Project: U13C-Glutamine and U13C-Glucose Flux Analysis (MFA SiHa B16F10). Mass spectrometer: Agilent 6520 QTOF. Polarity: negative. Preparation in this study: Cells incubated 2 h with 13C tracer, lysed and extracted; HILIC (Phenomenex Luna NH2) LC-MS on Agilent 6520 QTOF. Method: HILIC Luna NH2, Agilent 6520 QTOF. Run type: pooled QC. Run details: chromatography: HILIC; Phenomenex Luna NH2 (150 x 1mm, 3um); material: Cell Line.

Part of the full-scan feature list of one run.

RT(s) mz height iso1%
1068 371.869 1.5e3 -
1068 372.864 1.3e3 -
1070 248.976 2.1e3 -
1070 432.265 1.5e3 -
1070 308.842 1.2e3 -
1071 208.937 2.9e3 -
1071 192.956 1.6e3 -
1071 204.915 1.6e3 -
1072 289.068 2.5e3 -
1072 348.859 1.3e3 -
1074 134.977 1.8e3 -
1074 473.290 1.3e3 -
1075 146.033 1.4e3 -
1077 253.021 2.5e3 -
1077 288.914 2.3e3 -
1077 433.292 1.5e3 -
1077 311.096 1.4e3 -
1077 216.919 1.3e3 -
1078 307.082 3.9e3 -
1078 308.081 3.0e3 -
1079 311.903 2.2e3 -
1079 304.079 1.5e3 -
1080 196.995 2.1e3 -
1080 416.271 1.7e3 -
1080 272.100 1.4e3 -
1080 456.830 1.3e3 42
1081 257.927 2.2e3 -
1081 312.895 2.0e3 -
1082 176.047 3.5e3 -
1082 414.869 1.9e3 -
1082 259.922 1.6e3 -
1083 325.030 1.2e3 -
1084 330.850 1.4e3 -
1085 272.096 1.8e3 -
1085 354.856 1.4e3 -
1085 314.874 1.3e3 -
1086 196.908 1.8e3 -
1086 189.042 1.5e3 -
1086 255.236 1.2e3 -
1087 150.946 1.6e3 -
1087 358.881 1.4e3 -
1087 314.925 1.2e3 -
1088 271.102 2.0e3 -
1088 208.072 1.8e3 -
1088 311.093 1.3e3 -
1088 256.961 1.3e3 -
1089 214.915 3.5e3 -
1089 312.898 1.9e3 -
1089 433.294 1.3e3 -
1089 304.172 1.2e3 -
1090 254.905 2.7e3 -
1090 288.913 1.9e3 -
1090 204.915 1.9e3 -
1090 230.862 1.5e3 -
1090 271.883 1.2e3 -
1091 270.933 2.7e3 -
1091 253.024 2.6e3 -
1091 211.079 1.5e3 -
1091 380.907 1.5e3 -
1091 374.857 1.3e3 -
1092 285.050 2.4e3 -
1092 452.097 1.9e3 -
1092 430.833 1.7e3 -
1092 264.011 1.6e3 -
1092 372.868 1.4e3 -
1093 177.038 2.0e3 -
1094 176.932 2.5e3 -
1094 174.060 2.2e3 -
1094 192.956 1.7e3 -
1095 214.912 2.7e3 -
1095 134.975 1.8e3 -
1095 475.303 1.5e3 -
1095 265.008 1.3e3 -
1096 397.864 2.0e3 -
1096 318.890 1.5e3 -
1096 211.914 1.2e3 -
1097 312.985 2.3e3 -
1097 249.022 1.7e3 -
1097 456.834 1.4e3 -
1097 354.854 1.3e3 -
1098 275.018 3.2e3 -
1098 248.975 2.4e3 -
1098 534.806 1.4e3 -
1099 174.060 2.2e3 -
1099 344.034 1.4e3 -
1100 402.997 3.8e3 18
1100 270.933 3.0e3 24
1100 414.872 2.1e3 -
1100 307.992 1.4e3 -
1101 742.068 2.3e3 -
1101 236.867 1.4e3 -
1101 638.964 1.4e3 -
1101 616.983 1.3e3 -
1102 260.919 1.4e3 -
1104 298.010 1.7e3 -
1104 291.101 1.2e3 -
1106 309.508 1.5e3 -
1107 177.034 1.8e3 -
1108 300.010 2.5e3 -
1109 372.972 2.5e3 -
1109 259.923 1.5e3 -
1110 147.032 1.8e3 -
1110 314.879 1.3e3 -
1111 205.038 3.3e3 -
1111 260.920 1.4e3 -
1111 373.971 1.2e3 -
1112 299.010 3.3e3 -
1113 298.007 3.4e3 -
1113 112.015 3.3e3 -
1113 177.029 2.5e3 -
1113 133.033 1.8e3 -
1113 87.012 1.5e3 -
1114 293.997 2.4e3 -
1114 131.028 1.8e3 -
1114 368.812 1.2e3 -
1115 228.977 1.8e3 -
1115 132.030 1.5e3 -
1115 130.025 1.4e3 -
1116 254.962 2.5e3 -
1116 116.028 1.3e3 -
1118 85.032 1.5e3 -
1118 430.826 1.3e3 -
1119 248.974 2.0e3 -
1121 252.873 1.2e3 -
1122 275.109 1.6e3 -
1123 184.989 1.2e3 -
1123 314.876 1.2e3 -
1124 177.037 1.9e3 -
1124 187.999 1.8e3 -
1124 452.819 1.2e3 -
1125 311.901 1.7e3 -
1127 271.882 1.5e3 -
1128 211.915 1.4e3 -
1129 374.854 1.5e3 -
1130 219.565 1.8e3 -
1131 272.882 3.3e3 -
1131 308.839 2.5e3 -
1131 330.849 2.3e3 -
1131 368.807 1.6e3 -
1131 456.834 1.3e3 -
1132 249.023 1.8e3 -
1132 272.930 1.4e3 -
1133 150.946 1.7e3 -
1135 402.012 4.0e3 -
1135 236.866 2.1e3 -
1135 211.079 1.2e3 -
1136 272.884 2.9e3 -
1136 220.890 2.8e3 -
1136 330.901 2.7e3 -
1136 348.854 2.0e3 -
1136 271.885 1.6e3 -
1136 288.912 1.4e3 -
1136 260.917 1.4e3 -
1136 304.171 1.2e3 -
1136 252.870 1.2e3 -
1138 430.832 2.0e3 -
1138 332.872 1.3e3 -
1138 451.302 1.3e3 -
1139 364.892 1.1e3 -
1140 214.913 3.9e3 -
1140 308.842 2.7e3 -
1140 196.995 2.2e3 -
1142 348.850 1.9e3 -
1142 208.073 1.7e3 -
1143 368.807 1.9e3 -
1143 190.902 1.3e3 -
1143 313.997 1.3e3 -
1145 374.858 1.9e3 -
1145 211.917 1.5e3 -
1145 344.039 1.2e3 -
1146 233.043 1.8e3 -
1148 430.829 2.1e3 -
1148 255.236 1.3e3 -
1149 288.911 1.5e3 -
1149 449.290 1.3e3 -
1150 408.014 2.5e3 -
1150 441.874 1.2e3 -
1152 330.995 1.6e3 -
1153 308.080 2.4e3 -
1153 433.294 1.5e3 -
1154 468.997 1.2e3 -
1154 410.024 1.2e3 -
1155 440.950 2.9e3 -
1155 480.974 1.5e3 -
1155 439.878 1.4e3 -
1155 424.978 1.3e3 -
1156 272.885 2.8e3 -
1156 156.988 2.0e3 -
1156 254.963 1.8e3 -
1157 346.058 2.6e3 -
1157 345.016 1.3e3 -
1158 330.902 2.9e3 -
1158 485.977 1.3e3 -
1159 214.913 3.6e3 -
1159 285.099 1.8e3 -
1159 249.023 1.8e3 -
1159 233.048 1.7e3 -
1159 289.063 1.2e3 -
1160 308.840 3.0e3 -
1160 271.881 1.7e3 -
1160 637.942 1.5e3 -
1160 332.870 1.5e3 -
1160 439.878 1.4e3 -
1160 429.033 1.2e3 -
1161 330.847 2.4e3 -
1161 348.854 2.3e3 24
1161 208.073 1.7e3 -
1162 196.909 2.7e3 -
1162 177.038 1.8e3 -
1162 368.807 1.6e3 -
1163 230.861 2.0e3 -
1163 408.821 1.2e3 -
1164 276.878 1.2e3 -
1165 311.903 2.5e3 -
1165 146.033 1.2e3 -
1166 330.851 2.5e3 22
1166 233.043 1.7e3 -
1166 192.070 1.4e3 -
1167 134.974 1.5e3 -
1168 348.851 2.0e3 -
1168 174.062 1.9e3 -
1168 193.050 1.6e3 -
1169 312.841 1.3e3 -
1170 192.952 2.1e3 -
1171 308.886 1.4e3 -
1171 452.820 1.1e3 -
1172 272.882 3.0e3 -
1172 318.889 1.8e3 -
1172 314.890 1.2e3 -
1173 196.062 1.4e3 -
1173 198.956 1.2e3 -
1173 577.240 1.1e3 -
1174 323.075 2.2e3 -
1174 254.963 1.7e3 -
1174 305.064 1.6e3 -
1174 866.357 1.5e3 -
1174 364.889 1.4e3 -
1174 252.872 1.4e3 -
1174 578.817 1.2e3 -
1174 433.296 1.2e3 -
1175 395.973 2.0e3 -
1175 323.071 1.9e3 -
1176 424.038 2.9e3 -
1176 254.903 2.7e3 -
1176 374.855 1.5e3 -
1176 288.913 1.4e3 -
1177 216.055 3.0e3 -
1177 172.064 2.0e3 -
1177 254.898 2.0e3 -
1177 249.026 1.8e3 -
1177 866.859 1.7e3 -
1177 395.975 1.7e3 -
1177 146.036 1.4e3 -
1177 128.036 1.3e3 -
1178 342.047 3.3e3 -
1178 304.059 3.1e3 -
1178 325.080 2.9e3 -
1178 324.078 2.5e3 -
1178 328.067 1.1e3 -
1179 270.934 3.7e3 -
1179 248.974 1.5e3 -
1180 419.090 2.6e3 -
1180 502.018 1.4e3 -
1180 350.853 1.2e3 -
1181 449.291 1.4e3 -
1181 326.086 1.3e3 -
1181 331.002 1.2e3 -
1182 114.928 3.7e3 -
1182 866.356 1.6e3 68
1182 380.003 1.4e3 -
1183 257.927 2.5e3 -
1183 259.925 2.2e3 -
1184 193.056 1.6e3 -
1185 188.905 3.5e3 -
1185 348.854 2.2e3 -
1186 236.869 2.1e3 -
1186 193.057 1.6e3 -
1187 271.883 2.0e3 -
1187 254.960 1.7e3 -
1188 272.882 3.4e3 -
1188 368.806 1.8e3 -
1188 275.108 1.7e3 -
1188 272.930 1.2e3 -
1189 286.914 3.4e3 -
1189 312.900 2.6e3 -
1189 191.022 2.4e3 -
1189 413.825 1.2e3 -
1190 211.916 1.7e3 -
1190 344.031 1.3e3 -
1190 204.915 1.3e3 -
1191 382.967 2.6e3 -
1191 255.236 1.3e3 -
1191 252.870 1.1e3 -
1192 174.061 2.5e3 -
1192 376.946 2.0e3 -
1193 330.996 1.3e3 -
1193 441.872 1.2e3 -
1194 196.997 2.0e3 -
1194 150.946 1.6e3 -
1195 236.865 2.1e3 -
1196 248.872 3.9e3 -
1196 98.954 1.4e3 -
1196 390.814 1.3e3 -
1197 192.953 1.7e3 -
1197 535.810 1.6e3 -
1197 416.272 1.4e3 -
1197 247.046 1.1e3 -
1198 344.030 1.2e3 -
1200 308.081 2.6e3 -
1200 264.010 1.7e3 -
1200 364.892 1.5e3 -
1201 408.827 1.9e3 -
1201 271.102 1.5e3 -
1202 442.872 1.3e3 -
1202 168.967 1.2e3 -
1203 177.036 1.5e3 -
1204 264.013 1.3e3 -
1205 249.021 1.5e3 -
1205 500.844 1.4e3 -
1205 457.830 1.2e3 -
1205 198.959 1.2e3 -
1206 308.840 3.3e3 19
1206 517.853 1.4e3 -
1207 94.983 2.3e3 -
1207 177.040 1.6e3 -
1207 192.072 1.4e3 -
1207 446.780 1.1e3 -
1208 212.913 3.9e3 -
1208 415.873 1.5e3 -
1208 134.937 1.3e3 -
1208 265.006 1.2e3 -
1209 368.807 2.3e3 -
1210 150.947 1.7e3 -
1210 447.032 1.1e3 -
1211 500.838 2.1e3 -
1212 193.054 1.4e3 -
1212 330.997 1.3e3 -
1212 432.266 1.2e3 -
1213 156.988 2.1e3 -
1215 236.869 1.4e3 -
1216 285.100 1.8e3 -
1216 276.880 1.4e3 -
1217 374.857 2.5e3 -
1217 382.549 1.5e3 -
1217 372.041 1.4e3 -
1217 275.884 1.3e3 -
1218 194.906 3.0e3 -
1218 208.937 2.3e3 -
1218 254.958 1.6e3 -
1218 312.842 1.4e3 -
1219 288.910 1.8e3 -
1219 452.823 1.6e3 -
1219 442.874 1.4e3 -
1219 248.973 1.1e3 -
1220 371.540 3.9e3 -
1220 186.976 2.8e3 -
1220 312.988 2.0e3 -
1221 208.071 1.3e3 -
1223 314.878 1.9e3 -
1224 432.832 1.4e3 -
1224 275.881 1.2e3 -
1225 308.080 2.7e3 31
1225 230.861 2.2e3 -
1225 211.077 1.4e3 -
1225 520.847 1.4e3 -
1225 358.881 1.3e3 -
1226 368.811 2.1e3 -
1226 413.825 1.9e3 -
1226 332.869 1.7e3 -
1226 431.834 1.4e3 -
1227 413.875 1.6e3 -
1228 265.007 1.1e3 -
1229 372.865 2.5e3 -
1230 339.900 1.6e3 -
1230 399.861 1.4e3 -
1230 276.879 1.3e3 -
1231 253.021 2.3e3 -
1231 249.021 1.7e3 -
1231 288.914 1.6e3 -
1231 311.097 1.1e3 -
1232 368.805 1.9e3 -
1232 233.043 1.7e3 -
1233 308.083 2.3e3 -
1233 236.869 1.9e3 -
1233 356.852 1.1e3 -
1235 332.872 1.6e3 -
1236 271.884 1.9e3 -
1236 254.960 1.8e3 -
1236 288.912 1.7e3 -
1236 311.092 1.3e3 -
1237 374.859 2.3e3 -
1237 260.924 1.6e3 -
1237 514.948 1.4e3 -
1237 550.766 1.4e3 -
1238 253.025 2.3e3 -
1238 176.985 1.5e3 -
1238 193.905 1.3e3 -
1238 198.958 1.2e3 -
1238 272.935 1.2e3 -
1239 348.854 2.7e3 -
